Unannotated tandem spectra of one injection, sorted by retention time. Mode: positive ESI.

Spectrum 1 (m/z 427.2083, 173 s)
| mz | I |
| ----- | ----- |
| 124.0734 | 6 |
| 137.0343 | 6 |
| 137.0651 | 11 |
| 227.9498 | 6 |
| 243.0185 | 8 |
| 250.1100 | 5 |
| 258.1361 | 11 |
| 285.9183 | 5 |
| 303.1316 | 100 |
| 304.1417 | 34 |
| 305.1416 | 8 |
| 309.1916 | 8 |
| 315.0191 | 5 |
| 319.1208 | 6 |
| 340.8166 | 5 |
| 398.1714 | 5 |
| 405.0255 | 8 |
| 427.2085 | 75 |

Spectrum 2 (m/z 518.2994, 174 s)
| mz | I |
| ----- | ----- |
| 121.0631 | 9 |
| 127.0484 | 7 |
| 149.0619 | 7 |
| 206.1170 | 41 |
| 220.1340 | 14 |
| 233.0263 | 6 |
| 271.0612 | 7 |
| 311.1775 | 7 |
| 325.7620 | 6 |
| 337.0952 | 7 |
| 401.1683 | 7 |
| 421.0774 | 7 |
| 425.2442 | 11 |
| 426.2458 | 17 |
| 435.1791 | 6 |
| 436.9511 | 9 |
| 441.3350 | 7 |
| 518.3041 | 100 |

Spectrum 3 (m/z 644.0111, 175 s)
| mz | I |
| ----- | ----- |
| 140.0864 | 8 |
| 177.0222 | 8 |
| 238.1411 | 9 |
| 262.9020 | 8 |
| 264.0356 | 10 |
| 310.0244 | 10 |
| 311.9341 | 8 |
| 347.0801 | 9 |
| 361.0558 | 10 |
| 363.0134 | 8 |
| 398.8770 | 8 |
| 402.0638 | 9 |
| 416.3642 | 8 |
| 538.4988 | 10 |
| 566.7622 | 8 |
| 601.9948 | 12 |
| 640.7999 | 11 |
| 644.0135 | 100 |

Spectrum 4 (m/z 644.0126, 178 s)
| mz | I |
| ----- | ----- |
| 158.0462 | 10 |
| 226.9089 | 10 |
| 261.0838 | 15 |
| 352.9829 | 10 |
| 366.1136 | 11 |
| 366.9256 | 11 |
| 385.9130 | 12 |
| 416.1839 | 10 |
| 418.1612 | 11 |
| 499.7532 | 11 |
| 502.1389 | 10 |
| 530.4547 | 10 |
| 535.9222 | 10 |
| 559.9815 | 15 |
| 583.2979 | 11 |
| 592.9532 | 12 |
| 641.0328 | 12 |
| 644.0130 | 100 |

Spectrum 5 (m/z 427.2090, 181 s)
| mz | I |
| ----- | ----- |
| 126.0540 | 9 |
| 130.0884 | 8 |
| 158.9284 | 7 |
| 160.1360 | 9 |
| 193.0943 | 8 |
| 216.9144 | 7 |
| 227.0897 | 10 |
| 248.9835 | 8 |
| 261.1180 | 9 |
| 280.9108 | 8 |
| 293.1430 | 7 |
| 303.1335 | 100 |
| 304.1393 | 30 |
| 321.0753 | 9 |
| 385.1904 | 10 |
| 390.2343 | 9 |
| 422.8188 | 9 |
| 427.2076 | 64 |

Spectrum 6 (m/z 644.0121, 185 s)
| mz | I |
| ----- | ----- |
| 101.0706 | 8 |
| 173.9087 | 10 |
| 268.1987 | 11 |
| 274.0959 | 9 |
| 289.1056 | 7 |
| 297.0789 | 9 |
| 332.0882 | 10 |
| 346.0627 | 9 |
| 349.2326 | 8 |
| 366.0175 | 8 |
| 387.0485 | 8 |
| 403.1461 | 9 |
| 437.0450 | 8 |
| 486.8570 | 8 |
| 509.4900 | 9 |
| 565.0682 | 9 |
| 598.1808 | 8 |
| 644.0140 | 100 |

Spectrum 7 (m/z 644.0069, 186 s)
| mz | I |
| ----- | ----- |
| 113.0785 | 9 |
| 115.0253 | 9 |
| 140.0758 | 9 |
| 156.9789 | 8 |
| 282.9335 | 7 |
| 330.8755 | 8 |
| 337.1115 | 9 |
| 375.6934 | 9 |
| 426.1307 | 9 |
| 451.9235 | 10 |
| 497.0305 | 8 |
| 500.0822 | 12 |
| 558.3253 | 7 |
| 623.2496 | 11 |
| 641.7931 | 8 |
| 642.2509 | 8 |
| 642.3257 | 13 |
| 644.0059 | 100 |

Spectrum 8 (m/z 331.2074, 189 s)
| mz | I |
| ----- | ----- |
| 89.0591 | 6 |
| 90.0293 | 6 |
| 106.0351 | 6 |
| 144.1217 | 4 |
| 149.0606 | 25 |
| 157.1003 | 8 |
| 164.9209 | 4 |
| 194.0650 | 4 |
| 249.0404 | 4 |
| 249.9748 | 5 |
| 271.1217 | 4 |
| 275.1221 | 4 |
| 277.9691 | 8 |
| 289.9357 | 5 |
| 299.0916 | 7 |
| 321.7004 | 7 |
| 329.1947 | 12 |
| 331.2108 | 100 |

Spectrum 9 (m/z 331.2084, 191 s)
| mz | I |
| ----- | ----- |
| 85.0300 | 2 |
| 93.0699 | 2 |
| 121.0302 | 3 |
| 149.0616 | 16 |
| 150.9385 | 2 |
| 187.9953 | 2 |
| 189.0555 | 2 |
| 198.0547 | 2 |
| 199.1469 | 3 |
| 247.9707 | 2 |
| 253.0976 | 2 |
| 257.7435 | 3 |
| 286.9661 | 2 |
| 287.1662 | 3 |
| 305.2750 | 3 |
| 321.1387 | 2 |
| 329.1931 | 11 |
| 331.2092 | 100 |

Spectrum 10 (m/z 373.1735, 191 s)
| mz | I |
| ----- | ----- |
| 149.0603 | 5 |
| 165.0693 | 6 |
| 199.1537 | 6 |
| 204.0638 | 24 |
| 206.0420 | 8 |
| 206.1162 | 5 |
| 247.9274 | 6 |
| 252.9323 | 5 |
| 273.9704 | 5 |
| 286.1007 | 5 |
| 293.1088 | 5 |
| 323.8134 | 5 |
| 327.9546 | 8 |
| 358.0016 | 6 |
| 359.0052 | 5 |
| 371.1546 | 9 |
| 371.2327 | 7 |
| 373.1716 | 100 |

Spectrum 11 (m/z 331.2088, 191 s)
| mz | I |
| ----- | ----- |
| 149.0608 | 7 |
| 166.0918 | 3 |
| 169.1002 | 2 |
| 171.0774 | 2 |
| 187.0287 | 2 |
| 194.9460 | 2 |
| 195.0232 | 2 |
| 204.0424 | 2 |
| 205.0407 | 2 |
| 224.1562 | 3 |
| 234.9221 | 2 |
| 273.1330 | 2 |
| 294.0905 | 2 |
| 300.0568 | 2 |
| 301.0645 | 2 |
| 325.6936 | 2 |
| 329.1945 | 10 |
| 331.2109 | 100 |

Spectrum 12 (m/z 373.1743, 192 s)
| mz | I |
| ----- | ----- |
| 99.0376 | 4 |
| 126.0900 | 5 |
| 149.9457 | 4 |
| 183.0076 | 5 |
| 204.0519 | 8 |
| 206.0413 | 7 |
| 206.1148 | 5 |
| 210.0387 | 5 |
| 229.9211 | 6 |
| 254.9274 | 11 |
| 296.9102 | 6 |
| 299.0830 | 5 |
| 312.0206 | 7 |
| 322.6674 | 4 |
| 326.9772 | 5 |
| 347.9998 | 6 |
| 350.9976 | 5 |
| 373.1741 | 100 |

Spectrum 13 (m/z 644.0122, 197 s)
| mz | I |
| ----- | ----- |
| 114.9171 | 9 |
| 119.0163 | 10 |
| 123.0865 | 9 |
| 165.0928 | 10 |
| 210.9021 | 11 |
| 271.1428 | 10 |
| 349.9216 | 12 |
| 358.9252 | 10 |
| 384.6789 | 12 |
| 427.1164 | 10 |
| 496.2451 | 12 |
| 506.6073 | 12 |
| 513.0291 | 9 |
| 522.1487 | 9 |
| 572.5388 | 10 |
| 611.1778 | 10 |
| 618.0670 | 12 |
| 644.0109 | 100 |

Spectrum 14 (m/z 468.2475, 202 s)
| mz | I |
| ----- | ----- |
| 150.0899 | 7 |
| 157.1986 | 7 |
| 175.1465 | 7 |
| 211.1217 | 7 |
| 232.0379 | 7 |
| 285.1635 | 27 |
| 301.1586 | 8 |
| 343.1599 | 16 |
| 344.1720 | 74 |
| 345.1806 | 11 |
| 346.1620 | 7 |
| 385.1330 | 7 |
| 406.2264 | 7 |
| 418.8089 | 7 |
| 422.9822 | 7 |
| 463.1829 | 7 |
| 465.1812 | 10 |
| 468.2482 | 100 |

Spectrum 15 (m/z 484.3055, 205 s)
| mz | I |
| ----- | ----- |
| 110.0740 | 15 |
| 144.0829 | 11 |
| 147.1193 | 9 |
| 156.0802 | 13 |
| 191.0317 | 11 |
| 200.0971 | 11 |
| 218.0825 | 24 |
| 242.0454 | 11 |
| 263.0241 | 8 |
| 274.9154 | 9 |
| 292.9178 | 8 |
| 293.0696 | 12 |
| 325.2485 | 9 |
| 426.0732 | 15 |
| 439.2942 | 9 |
| 446.0869 | 10 |
| 466.2937 | 9 |
| 484.2997 | 100 |

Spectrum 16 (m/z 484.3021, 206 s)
| mz | I |
| ----- | ----- |
| 159.0975 | 11 |
| 189.0211 | 10 |
| 204.1142 | 12 |
| 218.0753 | 9 |
| 257.1039 | 9 |
| 290.1206 | 10 |
| 297.8986 | 12 |
| 325.1149 | 9 |
| 325.2049 | 10 |
| 337.1005 | 11 |
| 362.1736 | 9 |
| 373.0472 | 10 |
| 393.1264 | 10 |
| 439.1677 | 10 |
| 450.2017 | 10 |
| 461.9888 | 10 |
| 466.2925 | 12 |
| 484.3029 | 100 |

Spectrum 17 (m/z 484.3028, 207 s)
| mz | I |
| ----- | ----- |
| 140.0718 | 11 |
| 153.0526 | 7 |
| 287.0970 | 7 |
| 301.1501 | 7 |
| 308.0101 | 9 |
| 319.1358 | 6 |
| 341.2618 | 7 |
| 355.0092 | 7 |
| 362.1437 | 9 |
| 364.1991 | 9 |
| 381.4634 | 7 |
| 412.4650 | 6 |
| 414.1715 | 9 |
| 466.2479 | 7 |
| 466.2904 | 12 |
| 467.5172 | 6 |
| 482.2608 | 10 |
| 484.3045 | 100 |

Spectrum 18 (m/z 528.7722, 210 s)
| mz | I |
| ----- | ----- |
| 114.0944 | 8 |
| 121.0405 | 7 |
| 163.0599 | 13 |
| 210.0460 | 8 |
| 214.9104 | 7 |
| 269.9092 | 8 |
| 277.0014 | 8 |
| 391.1273 | 8 |
| 392.9774 | 7 |
| 412.3112 | 9 |
| 434.8967 | 9 |
| 451.1396 | 8 |
| 457.1234 | 7 |
| 457.1929 | 11 |
| 457.5520 | 8 |
| 513.2292 | 9 |
| 526.3120 | 14 |
| 528.7775 | 100 |

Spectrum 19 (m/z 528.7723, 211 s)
| mz | I |
| ----- | ----- |
| 121.0682 | 6 |
| 126.1278 | 5 |
| 127.0394 | 6 |
| 147.1160 | 6 |
| 161.1360 | 11 |
| 165.1288 | 5 |
| 255.2188 | 7 |
| 269.1331 | 5 |
| 276.0622 | 6 |
| 286.0368 | 5 |
| 413.7215 | 8 |
| 415.8886 | 6 |
| 416.3516 | 8 |
| 429.7428 | 5 |
| 451.4616 | 6 |
| 457.2105 | 6 |
| 520.2532 | 5 |
| 528.7709 | 100 |

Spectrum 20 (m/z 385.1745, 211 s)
| mz | I |
| ----- | ----- |
| 156.0837 | 9 |
| 160.0758 | 10 |
| 171.0800 | 10 |
| 191.0231 | 9 |
| 191.0687 | 10 |
| 193.0473 | 10 |
| 201.0544 | 10 |
| 205.0545 | 11 |
| 221.0526 | 10 |
| 232.0556 | 72 |
| 233.0482 | 13 |
| 260.0907 | 14 |
| 261.0973 | 25 |
| 262.0993 | 13 |
| 275.0742 | 11 |
| 329.0572 | 10 |
| 375.2433 | 16 |
| 385.1703 | 100 |

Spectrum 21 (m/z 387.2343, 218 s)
| mz | I |
| ----- | ----- |
| 95.0912 | 12 |
| 117.0946 | 11 |
| 171.1142 | 18 |
| 187.0681 | 13 |
| 199.0329 | 11 |
| 211.1498 | 15 |
| 229.0692 | 12 |
| 231.1680 | 14 |
| 265.0823 | 11 |
| 285.1932 | 13 |
| 292.9785 | 12 |
| 315.9062 | 14 |
| 335.2325 | 20 |
| 344.1939 | 12 |
| 353.2481 | 58 |
| 354.2512 | 24 |
| 371.2499 | 64 |
| 387.2391 | 100 |

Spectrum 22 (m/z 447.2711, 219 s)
| mz | I |
| ----- | ----- |
| 116.9854 | 9 |
| 125.0848 | 16 |
| 128.0674 | 18 |
| 181.1041 | 11 |
| 228.1355 | 8 |
| 234.0815 | 8 |
| 237.9574 | 9 |
| 318.8990 | 8 |
| 321.0968 | 9 |
| 369.1591 | 9 |
| 385.8779 | 9 |
| 428.3171 | 10 |
| 430.2802 | 10 |
| 430.3329 | 100 |
| 431.3385 | 32 |
| 432.3447 | 24 |
| 445.2713 | 9 |
| 447.2741 | 38 |

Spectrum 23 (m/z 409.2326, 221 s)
| mz | I |
| ----- | ----- |
| 166.0874 | 10 |
| 172.0831 | 10 |
| 201.1008 | 19 |
| 208.0979 | 22 |
| 217.1367 | 13 |
| 223.0546 | 10 |
| 245.1295 | 31 |
| 268.1557 | 20 |
| 282.1195 | 11 |
| 284.1482 | 42 |
| 286.1613 | 37 |
| 287.1410 | 32 |
| 305.1479 | 100 |
| 306.0626 | 10 |
| 306.1505 | 15 |
| 354.2515 | 10 |
| 371.2675 | 12 |
| 407.2216 | 15 |

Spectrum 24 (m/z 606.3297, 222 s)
| mz | I |
| ----- | ----- |
| 140.0646 | 18 |
| 144.1287 | 10 |
| 145.0172 | 11 |
| 197.0242 | 13 |
| 199.1171 | 10 |
| 201.1219 | 11 |
| 317.1500 | 15 |
| 358.1738 | 28 |
| 358.9036 | 13 |
| 359.1813 | 18 |
| 385.6978 | 11 |
| 463.6660 | 10 |
| 526.0039 | 12 |
| 528.3013 | 16 |
| 531.5478 | 12 |
| 584.2331 | 10 |
| 603.6332 | 15 |
| 606.3348 | 100 |

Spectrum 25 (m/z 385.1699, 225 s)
| mz | I |
| ----- | ----- |
| 124.0755 | 17 |
| 162.9723 | 12 |
| 195.1077 | 11 |
| 209.0828 | 9 |
| 225.0303 | 12 |
| 232.0769 | 9 |
| 261.1041 | 10 |
| 268.1151 | 15 |
| 292.9247 | 9 |
| 324.1120 | 12 |
| 326.1219 | 21 |
| 351.0247 | 10 |
| 351.1444 | 11 |
| 360.7150 | 9 |
| 361.1111 | 14 |
| 362.6983 | 11 |
| 370.6787 | 9 |
| 385.1711 | 100 |

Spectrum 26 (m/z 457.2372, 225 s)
| mz | I |
| ----- | ----- |
| 123.0455 | 30 |
| 129.0912 | 8 |
| 137.0005 | 8 |
| 151.0770 | 100 |
| 152.0788 | 9 |
| 164.9846 | 8 |
| 174.0802 | 9 |
| 175.0039 | 9 |
| 197.1279 | 8 |
| 205.1400 | 11 |
| 214.8763 | 9 |
| 237.8965 | 9 |
| 260.1931 | 11 |
| 272.0091 | 9 |
| 324.9557 | 7 |
| 371.4055 | 7 |
| 384.1497 | 8 |
| 399.1154 | 7 |

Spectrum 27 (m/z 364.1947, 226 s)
| mz | I |
| ----- | ----- |
| 183.0949 | 14 |
| 200.1065 | 10 |
| 201.1024 | 17 |
| 212.1047 | 14 |
| 213.1101 | 13 |
| 229.1347 | 25 |
| 238.1067 | 14 |
| 244.1168 | 21 |
| 257.1265 | 100 |
| 258.1040 | 10 |
| 258.1347 | 26 |
| 299.1368 | 58 |
| 300.1384 | 15 |
| 317.1489 | 49 |
| 318.1504 | 12 |
| 326.6905 | 10 |
| 345.1792 | 20 |
| 364.1973 | 21 |

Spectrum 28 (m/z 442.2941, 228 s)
| mz | I |
| ----- | ----- |
| 91.0562 | 9 |
| 125.0725 | 9 |
| 142.0901 | 8 |
| 149.0340 | 8 |
| 162.9896 | 8 |
| 215.1069 | 10 |
| 225.1475 | 8 |
| 242.9468 | 8 |
| 262.1203 | 8 |
| 319.1234 | 8 |
| 343.9954 | 8 |
| 383.2908 | 10 |
| 403.1944 | 10 |
| 408.2893 | 8 |
| 422.9364 | 9 |
| 428.1466 | 8 |
| 435.1844 | 9 |
| 442.2971 | 100 |

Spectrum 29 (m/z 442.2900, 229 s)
| mz | I |
| ----- | ----- |
| 161.1174 | 7 |
| 177.0564 | 21 |
| 237.1495 | 6 |
| 290.0921 | 6 |
| 297.1186 | 8 |
| 299.1383 | 6 |
| 317.0956 | 6 |
| 322.8995 | 6 |
| 331.2174 | 12 |
| 348.0558 | 7 |
| 370.1121 | 6 |
| 382.2659 | 8 |
| 402.0177 | 7 |
| 405.2632 | 6 |
| 410.9558 | 7 |
| 417.2365 | 6 |
| 417.6900 | 6 |
| 442.2938 | 100 |

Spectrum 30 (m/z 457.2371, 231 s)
| mz | I |
| ----- | ----- |
| 84.0837 | 10 |
| 111.0671 | 12 |
| 121.0286 | 10 |
| 123.0449 | 54 |
| 151.0748 | 100 |
| 152.0703 | 10 |
| 155.1024 | 10 |
| 285.0734 | 13 |
| 298.3712 | 10 |
| 307.1700 | 21 |
| 326.2351 | 11 |
| 342.1169 | 12 |
| 367.0116 | 11 |
| 373.2190 | 10 |
| 386.1772 | 10 |
| 409.0187 | 11 |
| 420.4721 | 14 |
| 437.2435 | 10 |

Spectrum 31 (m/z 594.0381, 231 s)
| mz | I |
| ----- | ----- |
| 164.0673 | 3 |
| 182.0853 | 2 |
| 211.1295 | 5 |
| 225.1359 | 3 |
| 235.8168 | 2 |
| 239.1542 | 2 |
| 283.1420 | 3 |
| 343.1082 | 9 |
| 343.1643 | 100 |
| 344.1709 | 25 |
| 464.1665 | 2 |
| 466.2394 | 3 |
| 467.2454 | 4 |
| 556.1566 | 2 |
| 573.2674 | 3 |
| 591.2495 | 3 |
| 591.3162 | 51 |
| 592.3162 | 23 |

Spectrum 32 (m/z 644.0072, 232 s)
| mz | I |
| ----- | ----- |
| 146.0591 | 7 |
| 187.1532 | 7 |
| 191.1068 | 7 |
| 213.0900 | 7 |
| 241.1232 | 9 |
| 258.8775 | 10 |
| 279.1613 | 8 |
| 295.1445 | 7 |
| 329.1402 | 9 |
| 360.1125 | 7 |
| 368.8824 | 8 |
| 398.1823 | 9 |
| 456.1907 | 7 |
| 559.2792 | 7 |
| 629.3239 | 7 |
| 637.1288 | 8 |
| 641.3172 | 9 |
| 644.0083 | 100 |

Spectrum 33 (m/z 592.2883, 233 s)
| mz | I |
| ----- | ----- |
| 164.0773 | 5 |
| 182.1153 | 3 |
| 255.2120 | 4 |
| 303.1616 | 3 |
| 343.1656 | 100 |
| 344.1694 | 20 |
| 345.1762 | 3 |
| 434.2043 | 2 |
| 434.3065 | 4 |
| 447.2756 | 3 |
| 466.2415 | 6 |
| 467.2389 | 7 |
| 485.2298 | 5 |
| 514.2592 | 2 |
| 532.2726 | 8 |
| 533.2780 | 10 |
| 534.2722 | 4 |
| 592.2919 | 46 |

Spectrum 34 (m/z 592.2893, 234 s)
| mz | I |
| ----- | ----- |
| 91.9335 | 3 |
| 136.0732 | 3 |
| 181.2156 | 3 |
| 225.1318 | 3 |
| 255.2090 | 7 |
| 289.1027 | 3 |
| 327.2542 | 3 |
| 337.1056 | 5 |
| 343.1223 | 6 |
| 343.1656 | 100 |
| 344.1713 | 22 |
| 345.1742 | 9 |
| 408.2072 | 4 |
| 466.2309 | 7 |
| 532.2739 | 15 |
| 533.2786 | 4 |
| 574.2844 | 5 |
| 592.2930 | 38 |

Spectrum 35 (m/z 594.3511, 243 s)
| mz | I |
| ----- | ----- |
| 89.0583 | 9 |
| 133.0936 | 12 |
| 155.0972 | 11 |
| 164.0695 | 6 |
| 164.9240 | 7 |
| 210.1166 | 10 |
| 227.1118 | 6 |
| 300.8332 | 6 |
| 309.1905 | 8 |
| 315.9705 | 7 |
| 343.1306 | 7 |
| 343.1664 | 100 |
| 344.1746 | 26 |
| 466.2269 | 9 |
| 467.2377 | 13 |
| 524.2555 | 7 |
| 591.3164 | 41 |
| 592.3149 | 27 |

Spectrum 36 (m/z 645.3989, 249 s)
| mz | I |
| ----- | ----- |
| 89.0605 | 42 |
| 133.0921 | 15 |
| 136.0782 | 18 |
| 151.0677 | 14 |
| 173.1013 | 14 |
| 177.0819 | 20 |
| 177.1136 | 23 |
| 192.0294 | 14 |
| 203.0546 | 17 |
| 293.2281 | 16 |
| 355.2539 | 18 |
| 476.7709 | 14 |
| 501.2760 | 15 |
| 520.2390 | 24 |
| 555.2462 | 19 |
| 585.0875 | 19 |
| 624.7152 | 17 |
| 645.3998 | 100 |

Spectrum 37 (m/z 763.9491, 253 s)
| mz | I |
| ----- | ----- |
| 80.0565 | 12 |
| 89.0617 | 100 |
| 102.0687 | 20 |
| 117.0855 | 10 |
| 124.0857 | 10 |
| 133.0875 | 42 |
| 144.0786 | 12 |
| 166.0884 | 11 |
| 177.1111 | 31 |
| 185.1028 | 10 |
| 243.1505 | 28 |
| 258.9638 | 10 |
| 265.1687 | 13 |
| 322.8614 | 10 |
| 331.6918 | 11 |
| 351.9563 | 10 |
| 494.2945 | 10 |
| 695.6124 | 11 |

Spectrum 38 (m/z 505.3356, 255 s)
| mz | I |
| ----- | ----- |
| 80.0540 | 4 |
| 89.0617 | 8 |
| 102.0673 | 11 |
| 116.0674 | 3 |
| 131.0687 | 6 |
| 133.0816 | 4 |
| 142.9428 | 3 |
| 174.0704 | 3 |
| 175.1071 | 4 |
| 177.1110 | 7 |
| 278.0873 | 3 |
| 371.2587 | 3 |
| 426.2339 | 3 |
| 463.2353 | 3 |
| 481.2562 | 4 |
| 484.6767 | 3 |
| 503.3280 | 4 |
| 505.3343 | 100 |

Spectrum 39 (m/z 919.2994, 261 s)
| mz | I |
| ----- | ----- |
| 89.0589 | 33 |
| 117.0901 | 23 |
| 133.0848 | 100 |
| 175.0963 | 16 |
| 177.1102 | 78 |
| 188.1018 | 15 |
| 199.1277 | 21 |
| 221.1384 | 26 |
| 265.1594 | 18 |
| 272.9319 | 13 |
| 309.1823 | 12 |
| 356.1895 | 13 |
| 419.2219 | 13 |
| 512.2546 | 12 |
| 520.8353 | 12 |
| 778.6132 | 13 |
| 916.8273 | 12 |
| 917.7905 | 12 |

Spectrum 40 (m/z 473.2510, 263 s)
| mz | I |
| ----- | ----- |
| 111.0618 | 5 |
| 111.0792 | 9 |
| 133.0985 | 6 |
| 147.1160 | 6 |
| 161.1336 | 8 |
| 175.1449 | 7 |
| 208.1359 | 5 |
| 233.0674 | 5 |
| 263.0366 | 5 |
| 284.1481 | 5 |
| 289.2192 | 5 |
| 308.8233 | 5 |
| 357.2749 | 100 |
| 358.2772 | 29 |
| 375.2839 | 7 |
| 376.2840 | 10 |
| 414.3341 | 6 |
| 471.3120 | 11 |

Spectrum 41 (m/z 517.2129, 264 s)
| mz | I |
| ----- | ----- |
| 89.0593 | 35 |
| 102.0683 | 20 |
| 133.0840 | 27 |
| 142.9373 | 100 |
| 143.0619 | 12 |
| 155.0056 | 11 |
| 174.0685 | 14 |
| 177.1092 | 20 |
| 192.0930 | 13 |
| 221.1475 | 14 |
| 299.2760 | 12 |
| 425.2086 | 11 |
| 456.0518 | 12 |
| 466.4987 | 11 |
| 483.2602 | 16 |
| 485.4402 | 13 |
| 492.2367 | 11 |
| 514.4004 | 11 |

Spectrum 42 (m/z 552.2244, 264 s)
| mz | I |
| ----- | ----- |
| 80.0555 | 12 |
| 89.0606 | 21 |
| 124.0793 | 27 |
| 133.0854 | 44 |
| 146.0936 | 13 |
| 155.0986 | 18 |
| 168.1054 | 11 |
| 177.1091 | 29 |
| 395.2198 | 22 |
| 413.2321 | 40 |
| 431.2416 | 20 |
| 493.1882 | 21 |
| 494.1852 | 12 |
| 511.1961 | 27 |
| 512.2055 | 14 |
| 529.2092 | 100 |
| 530.2145 | 43 |
| 531.1992 | 15 |

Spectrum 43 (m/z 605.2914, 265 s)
| mz | I |
| ----- | ----- |
| 80.0538 | 28 |
| 89.0588 | 40 |
| 102.0681 | 37 |
| 133.0847 | 100 |
| 144.0777 | 40 |
| 148.0738 | 22 |
| 166.0848 | 60 |
| 168.1006 | 25 |
| 177.1082 | 41 |
| 188.0986 | 55 |
| 190.1195 | 23 |
| 192.1042 | 17 |
| 199.1249 | 28 |
| 271.1363 | 19 |
| 289.1523 | 99 |
| 290.1547 | 29 |
| 291.1624 | 48 |
| 605.2969 | 22 |

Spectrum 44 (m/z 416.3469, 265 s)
| mz | I |
| ----- | ----- |
| 124.0752 | 5 |
| 157.0965 | 5 |
| 159.1124 | 5 |
| 161.1307 | 22 |
| 253.1920 | 5 |
| 255.2099 | 10 |
| 271.1968 | 8 |
| 273.2121 | 7 |
| 274.2188 | 5 |
| 287.2004 | 4 |
| 383.2969 | 5 |
| 398.3082 | 4 |
| 398.3409 | 12 |
| 399.3443 | 6 |
| 400.2166 | 4 |
| 401.3031 | 5 |
| 414.3358 | 30 |
| 416.3451 | 100 |

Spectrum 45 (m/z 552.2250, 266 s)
| mz | I |
| ----- | ----- |
| 89.0605 | 7 |
| 133.0853 | 12 |
| 149.1342 | 6 |
| 177.1062 | 7 |
| 269.1055 | 5 |
| 395.2252 | 16 |
| 413.2305 | 31 |
| 414.2307 | 8 |
| 431.2418 | 18 |
| 432.2469 | 9 |
| 493.1884 | 19 |
| 494.1935 | 8 |
| 511.1996 | 23 |
| 512.1967 | 6 |
| 513.2096 | 5 |
| 529.2092 | 100 |
| 530.2122 | 31 |
| 531.2141 | 7 |

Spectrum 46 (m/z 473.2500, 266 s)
| mz | I |
| ----- | ----- |
| 119.0830 | 5 |
| 135.1171 | 6 |
| 147.1153 | 7 |
| 149.1221 | 4 |
| 161.1339 | 12 |
| 175.1490 | 7 |
| 181.1181 | 4 |
| 195.1353 | 6 |
| 207.1391 | 5 |
| 263.2094 | 5 |
| 273.2130 | 5 |
| 289.2102 | 5 |
| 355.2821 | 5 |
| 357.2750 | 100 |
| 358.2791 | 33 |
| 359.1150 | 4 |
| 375.2832 | 8 |
| 414.3285 | 7 |

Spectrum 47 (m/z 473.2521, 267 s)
| mz | I |
| ----- | ----- |
| 135.1161 | 10 |
| 147.1171 | 5 |
| 149.1304 | 12 |
| 161.1314 | 6 |
| 162.1337 | 4 |
| 181.1206 | 5 |
| 201.1641 | 4 |
| 208.1399 | 3 |
| 225.1584 | 5 |
| 255.2095 | 4 |
| 275.1925 | 3 |
| 357.2761 | 100 |
| 358.2278 | 6 |
| 358.2776 | 20 |
| 375.2845 | 11 |
| 376.2885 | 5 |
| 414.3291 | 7 |
| 431.2736 | 6 |

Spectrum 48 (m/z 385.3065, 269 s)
| mz | I |
| ----- | ----- |
| 81.0724 | 15 |
| 121.1002 | 23 |
| 123.1154 | 15 |
| 129.0897 | 12 |
| 137.1275 | 19 |
| 141.0256 | 11 |
| 157.0991 | 15 |
| 188.0390 | 13 |
| 201.1626 | 22 |
| 205.0952 | 11 |
| 213.1615 | 16 |
| 229.1975 | 19 |
| 241.1905 | 13 |
| 291.2475 | 13 |
| 314.0132 | 12 |
| 367.2956 | 23 |
| 368.3058 | 14 |
| 385.3077 | 100 |

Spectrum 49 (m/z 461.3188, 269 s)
| mz | I |
| ----- | ----- |
| 93.0715 | 7 |
| 145.0946 | 6 |
| 159.1193 | 8 |
| 173.0502 | 5 |
| 177.0570 | 5 |
| 203.0594 | 6 |
| 233.9704 | 5 |
| 261.0226 | 5 |
| 277.1384 | 6 |
| 290.1748 | 6 |
| 315.1826 | 6 |
| 344.1740 | 7 |
| 402.2728 | 6 |
| 411.4922 | 7 |
| 425.1184 | 6 |
| 431.2977 | 6 |
| 458.8070 | 6 |
| 461.3213 | 100 |

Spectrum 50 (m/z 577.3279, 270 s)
| mz | I |
| ----- | ----- |
| 124.0844 | 10 |
| 137.0616 | 7 |
| 140.0694 | 15 |
| 146.0986 | 6 |
| 164.9189 | 7 |
| 177.1110 | 8 |
| 230.1394 | 6 |
| 235.7964 | 9 |
| 257.1516 | 6 |
| 271.1287 | 6 |
| 288.8181 | 6 |
| 431.2724 | 12 |
| 465.2585 | 6 |
| 473.2452 | 6 |
| 517.2172 | 6 |
| 537.3007 | 6 |
| 551.2122 | 6 |
| 577.3310 | 100 |

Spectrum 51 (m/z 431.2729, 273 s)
| mz | I |
| ----- | ----- |
| 147.1153 | 1 |
| 173.1358 | 1 |
| 246.1553 | 1 |
| 355.2581 | 11 |
| 356.2652 | 8 |
| 357.2661 | 1 |
| 358.2760 | 1 |
| 373.2654 | 1 |
| 377.2498 | 1 |
| 377.7339 | 1 |
| 381.1793 | 1 |
| 411.2226 | 3 |
| 412.2217 | 1 |
| 413.2275 | 1 |
| 413.3084 | 1 |
| 429.2247 | 2 |
| 429.2539 | 2 |
| 431.2734 | 100 |

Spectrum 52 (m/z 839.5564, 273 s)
| mz | I |
| ----- | ----- |
| 355.2583 | 8 |
| 356.2638 | 6 |
| 373.2725 | 4 |
| 374.2732 | 3 |
| 427.3188 | 2 |
| 429.2578 | 2 |
| 431.2730 | 100 |
| 432.2764 | 27 |
| 433.2784 | 4 |
| 449.2842 | 6 |
| 465.2464 | 2 |
| 632.4094 | 3 |
| 818.5826 | 3 |
| 839.5591 | 22 |

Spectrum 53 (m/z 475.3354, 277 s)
| mz | I |
| ----- | ----- |
| 125.0763 | 4 |
| 140.0655 | 5 |
| 149.0857 | 5 |
| 201.1617 | 7 |
| 206.9071 | 4 |
| 221.0950 | 5 |
| 272.1470 | 4 |
| 289.0586 | 5 |
| 295.2232 | 6 |
| 308.8265 | 4 |
| 311.0441 | 4 |
| 331.1886 | 5 |
| 387.3895 | 5 |
| 402.3405 | 5 |
| 432.2831 | 5 |
| 439.2855 | 6 |
| 472.8316 | 4 |
| 475.3374 | 100 |

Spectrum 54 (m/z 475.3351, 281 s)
| mz | I |
| ----- | ----- |
| 140.9133 | 6 |
| 157.0386 | 7 |
| 171.0279 | 8 |
| 177.1669 | 6 |
| 233.1600 | 9 |
| 237.1565 | 11 |
| 282.1407 | 7 |
| 293.0874 | 7 |
| 327.0927 | 7 |
| 337.1435 | 6 |
| 416.9795 | 8 |
| 436.0327 | 6 |
| 441.7123 | 7 |
| 446.1562 | 6 |
| 464.2528 | 11 |
| 472.0559 | 7 |
| 473.2896 | 8 |
| 475.3378 | 100 |

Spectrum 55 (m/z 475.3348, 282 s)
| mz | I |
| ----- | ----- |
| 117.0673 | 7 |
| 135.0050 | 7 |
| 195.0890 | 7 |
| 245.0529 | 8 |
| 264.7924 | 9 |
| 267.0839 | 9 |
| 308.9991 | 12 |
| 311.0236 | 9 |
| 317.6555 | 9 |
| 327.1796 | 7 |
| 378.9764 | 8 |
| 394.7887 | 7 |
| 396.3121 | 16 |
| 401.0025 | 7 |
| 401.7241 | 10 |
| 437.2616 | 7 |
| 473.3126 | 14 |
| 475.3387 | 100 |

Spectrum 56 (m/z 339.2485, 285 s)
| mz | I |
| ----- | ----- |
| 83.0840 | 3 |
| 85.0268 | 4 |
| 125.0356 | 3 |
| 130.0938 | 3 |
| 137.0239 | 4 |
| 170.9785 | 4 |
| 176.9607 | 3 |
| 214.1410 | 3 |
| 253.1897 | 3 |
| 265.1691 | 3 |
| 278.1314 | 4 |
| 287.1136 | 4 |
| 304.0824 | 3 |
| 309.1746 | 3 |
| 314.8757 | 3 |
| 316.0671 | 3 |
| 337.1038 | 100 |
| 339.2467 | 55 |

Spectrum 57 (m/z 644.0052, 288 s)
| mz | I |
| ----- | ----- |
| 157.0870 | 7 |
| 177.1115 | 8 |
| 195.1129 | 7 |
| 205.1014 | 8 |
| 243.1480 | 8 |
| 279.8180 | 9 |
| 360.2419 | 9 |
| 378.1282 | 8 |
| 406.4326 | 12 |
| 459.9962 | 7 |
| 471.3036 | 7 |
| 505.2552 | 7 |
| 507.8175 | 7 |
| 523.6249 | 11 |
| 599.0266 | 8 |
| 621.9903 | 7 |
| 641.0202 | 10 |
| 644.0112 | 100 |

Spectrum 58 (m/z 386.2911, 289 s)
| mz | I |
| ----- | ----- |
| 84.9637 | 42 |
| 93.0741 | 52 |
| 123.1034 | 35 |
| 151.0102 | 44 |
| 158.9920 | 40 |
| 173.0464 | 44 |
| 180.9536 | 41 |
| 187.0998 | 40 |
| 193.9848 | 36 |
| 257.1602 | 38 |
| 308.6903 | 49 |
| 332.6845 | 36 |
| 346.8928 | 38 |
| 352.7034 | 100 |
| 353.2136 | 55 |
| 353.7105 | 65 |
| 361.0506 | 48 |
| 384.3353 | 45 |

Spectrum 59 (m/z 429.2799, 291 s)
| mz | I |
| ----- | ----- |
| 84.9607 | 7 |
| 134.0126 | 8 |
| 162.1064 | 8 |
| 171.0018 | 8 |
| 199.1497 | 15 |
| 208.9932 | 10 |
| 211.0182 | 8 |
| 239.1088 | 7 |
| 241.0984 | 7 |
| 246.1906 | 7 |
| 283.0678 | 8 |
| 308.9011 | 7 |
| 331.2250 | 9 |
| 367.2087 | 7 |
| 385.9561 | 9 |
| 395.2956 | 7 |
| 413.3013 | 42 |
| 429.2762 | 100 |

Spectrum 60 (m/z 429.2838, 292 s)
| mz | I |
| ----- | ----- |
| 131.0840 | 6 |
| 140.9969 | 7 |
| 166.0858 | 8 |
| 171.1434 | 6 |
| 174.1324 | 8 |
| 189.1595 | 6 |
| 198.1435 | 6 |
| 211.1461 | 7 |
| 253.1062 | 6 |
| 272.9269 | 6 |
| 295.1214 | 7 |
| 327.1290 | 6 |
| 340.9655 | 8 |
| 371.9677 | 6 |
| 413.3158 | 9 |
| 414.3196 | 6 |
| 424.6997 | 6 |
| 429.2808 | 100 |

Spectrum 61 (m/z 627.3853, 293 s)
| mz | I |
| ----- | ----- |
| 89.0614 | 19 |
| 133.0852 | 16 |
| 163.0573 | 10 |
| 187.1539 | 10 |
| 230.1460 | 9 |
| 248.8519 | 8 |
| 268.1204 | 9 |
| 288.9414 | 8 |
| 290.3522 | 11 |
| 313.9619 | 8 |
| 372.1891 | 11 |
| 409.2376 | 10 |
| 445.4371 | 8 |
| 483.1902 | 8 |
| 624.0333 | 28 |
| 624.4286 | 11 |
| 625.0436 | 10 |
| 627.3864 | 100 |

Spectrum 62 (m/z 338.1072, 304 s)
| mz | I |
| ----- | ----- |
| 82.0099 | 22 |
| 124.0735 | 24 |
| 151.0581 | 15 |
| 164.0879 | 17 |
| 178.0081 | 19 |
| 185.0671 | 13 |
| 218.0389 | 18 |
| 252.1347 | 19 |
| 252.1631 | 21 |
| 268.9279 | 19 |
| 282.0996 | 16 |
| 296.1523 | 16 |
| 305.0608 | 15 |
| 314.0205 | 32 |
| 317.3062 | 14 |
| 336.0791 | 14 |
| 336.2071 | 13 |
| 338.1054 | 100 |

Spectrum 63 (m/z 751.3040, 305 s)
| mz | I |
| ----- | ----- |
| 190.9560 | 9 |
| 221.1410 | 9 |
| 255.0260 | 9 |
| 305.0045 | 10 |
| 374.0898 | 8 |
| 410.0080 | 9 |
| 437.1966 | 100 |
| 438.1955 | 44 |
| 439.2021 | 14 |
| 460.5369 | 9 |
| 465.0844 | 8 |
| 557.2609 | 10 |
| 648.1761 | 16 |
| 651.9627 | 10 |
| 679.4052 | 10 |
| 718.8978 | 11 |
| 719.5162 | 9 |
| 730.4588 | 10 |

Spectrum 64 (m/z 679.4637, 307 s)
| mz | I |
| ----- | ----- |
| 164.1483 | 12 |
| 177.0545 | 9 |
| 222.7851 | 11 |
| 237.1107 | 9 |
| 262.2300 | 13 |
| 267.9239 | 10 |
| 297.1027 | 12 |
| 318.9743 | 10 |
| 335.2567 | 15 |
| 365.1281 | 9 |
| 406.9720 | 9 |
| 454.8293 | 12 |
| 504.4986 | 10 |
| 554.2974 | 9 |
| 575.3334 | 9 |
| 621.4934 | 10 |
| 663.5712 | 10 |
| 679.4563 | 100 |

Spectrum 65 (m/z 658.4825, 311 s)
| mz | I |
| ----- | ----- |
| 112.9899 | 10 |
| 115.0713 | 11 |
| 117.0907 | 85 |
| 119.0866 | 9 |
| 175.0903 | 10 |
| 175.1321 | 100 |
| 233.1756 | 34 |
| 234.1761 | 11 |
| 291.2206 | 11 |
| 309.2297 | 15 |
| 340.1686 | 10 |
| 347.2462 | 10 |
| 349.2599 | 21 |
| 350.9098 | 10 |
| 618.2734 | 10 |
| 628.7903 | 10 |
| 636.3278 | 15 |
| 654.3090 | 12 |

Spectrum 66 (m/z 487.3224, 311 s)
| mz | I |
| ----- | ----- |
| 124.0742 | 6 |
| 162.1123 | 10 |
| 197.0570 | 6 |
| 225.0060 | 5 |
| 270.9694 | 6 |
| 277.1934 | 5 |
| 293.0626 | 5 |
| 303.9868 | 6 |
| 312.0645 | 6 |
| 410.2091 | 7 |
| 433.2350 | 7 |
| 439.8520 | 6 |
| 445.2700 | 10 |
| 446.2129 | 10 |
| 447.2115 | 9 |
| 485.1504 | 6 |
| 485.2550 | 12 |
| 487.3250 | 100 |

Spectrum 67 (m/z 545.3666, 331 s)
| mz | I |
| ----- | ----- |
| 99.0681 | 6 |
| 142.9365 | 5 |
| 158.9668 | 9 |
| 166.0834 | 6 |
| 235.0140 | 7 |
| 245.0384 | 6 |
| 246.9740 | 6 |
| 369.1807 | 11 |
| 391.1585 | 5 |
| 402.0282 | 5 |
| 426.7761 | 6 |
| 439.1163 | 5 |
| 443.4329 | 7 |
| 450.7413 | 6 |
| 463.2347 | 5 |
| 482.0407 | 5 |
| 503.2106 | 5 |
| 545.3638 | 100 |

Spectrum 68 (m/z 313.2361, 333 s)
| mz | I |
| ----- | ----- |
| 106.0345 | 5 |
| 113.0954 | 5 |
| 134.0188 | 5 |
| 134.1077 | 5 |
| 137.1355 | 5 |
| 149.0603 | 46 |
| 152.1632 | 6 |
| 153.1355 | 6 |
| 154.9297 | 5 |
| 157.1889 | 4 |
| 158.9274 | 6 |
| 173.0651 | 5 |
| 187.1146 | 10 |
| 251.1980 | 5 |
| 286.9541 | 8 |
| 292.0725 | 5 |
| 293.2120 | 5 |
| 313.2346 | 100 |

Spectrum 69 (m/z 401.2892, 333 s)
| mz | I |
| ----- | ----- |
| 109.0938 | 10 |
| 133.0988 | 9 |
| 143.0878 | 8 |
| 151.0709 | 7 |
| 174.8734 | 10 |
| 201.1616 | 8 |
| 205.0073 | 10 |
| 227.9238 | 8 |
| 241.1096 | 10 |
| 321.3919 | 8 |
| 330.0708 | 8 |
| 355.1829 | 8 |
| 378.0030 | 9 |
| 384.2965 | 10 |
| 386.2930 | 8 |
| 399.2421 | 8 |
| 399.3113 | 22 |
| 401.2895 | 100 |

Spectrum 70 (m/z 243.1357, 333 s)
| mz | I |
| ----- | ----- |
| 84.9590 | 8 |
| 85.1016 | 7 |
| 86.9890 | 6 |
| 93.0609 | 6 |
| 125.0581 | 6 |
| 156.9935 | 6 |
| 163.1135 | 8 |
| 165.1269 | 8 |
| 168.1142 | 9 |
| 177.9760 | 5 |
| 192.9976 | 6 |
| 209.9814 | 11 |
| 225.1073 | 8 |
| 226.0726 | 9 |
| 230.1410 | 6 |
| 243.1382 | 100 |

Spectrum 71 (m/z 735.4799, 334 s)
| mz | I |
| ----- | ----- |
| 87.0458 | 8 |
| 140.9902 | 7 |
| 157.1262 | 9 |
| 169.9952 | 7 |
| 196.9220 | 7 |
| 198.0121 | 6 |
| 206.9276 | 8 |
| 299.2461 | 11 |
| 335.0185 | 10 |
| 396.3293 | 9 |
| 408.3088 | 7 |
| 425.1964 | 7 |
| 587.1328 | 10 |
| 600.0615 | 8 |
| 637.1324 | 10 |
| 648.7173 | 9 |
| 665.4072 | 8 |
| 735.4830 | 100 |

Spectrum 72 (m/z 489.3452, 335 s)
| mz | I |
| ----- | ----- |
| 78.0166 | 7 |
| 87.8653 | 8 |
| 145.1030 | 6 |
| 242.1474 | 6 |
| 255.0341 | 6 |
| 277.0119 | 13 |
| 285.0551 | 6 |
| 343.2219 | 6 |
| 402.9537 | 6 |
| 413.2420 | 6 |
| 414.4523 | 9 |
| 448.8558 | 6 |
| 460.2076 | 8 |
| 469.2645 | 8 |
| 487.2984 | 7 |
| 487.3403 | 11 |
| 487.5606 | 9 |
| 489.3405 | 100 |

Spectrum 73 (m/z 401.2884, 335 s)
| mz | I |
| ----- | ----- |
| 133.9754 | 13 |
| 170.0494 | 7 |
| 175.0574 | 6 |
| 212.1067 | 7 |
| 234.9133 | 6 |
| 265.2548 | 7 |
| 309.0376 | 8 |
| 316.9841 | 7 |
| 319.0344 | 6 |
| 332.9388 | 8 |
| 346.9834 | 11 |
| 360.1760 | 7 |
| 366.9836 | 8 |
| 378.0053 | 7 |
| 387.3454 | 8 |
| 399.2474 | 7 |
| 399.2959 | 8 |
| 401.2847 | 100 |

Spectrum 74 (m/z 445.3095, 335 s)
| mz | I |
| ----- | ----- |
| 146.9744 | 7 |
| 192.0303 | 8 |
| 203.0508 | 10 |
| 211.0927 | 6 |
| 238.0898 | 6 |
| 285.0644 | 7 |
| 301.2667 | 6 |
| 302.1384 | 9 |
| 337.2839 | 6 |
| 356.7226 | 6 |
| 367.3445 | 7 |
| 387.2278 | 8 |
| 389.1543 | 6 |
| 403.2061 | 9 |
| 409.9747 | 7 |
| 414.4557 | 6 |
| 426.0334 | 6 |
| 445.3148 | 100 |

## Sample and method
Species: Homo sapiens
Instrument: impact
Preparation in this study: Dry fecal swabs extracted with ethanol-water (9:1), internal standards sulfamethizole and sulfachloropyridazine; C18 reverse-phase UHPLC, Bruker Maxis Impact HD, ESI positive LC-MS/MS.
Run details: clinical group: healthy; method: C18 reverse phase, ESI positive, Maxis Impact HD; extract: ethanol-water (9:1); time: day 18; material: feces
Study: Malawi Legume Study
Tags: Stool, metabolomics
MassIVE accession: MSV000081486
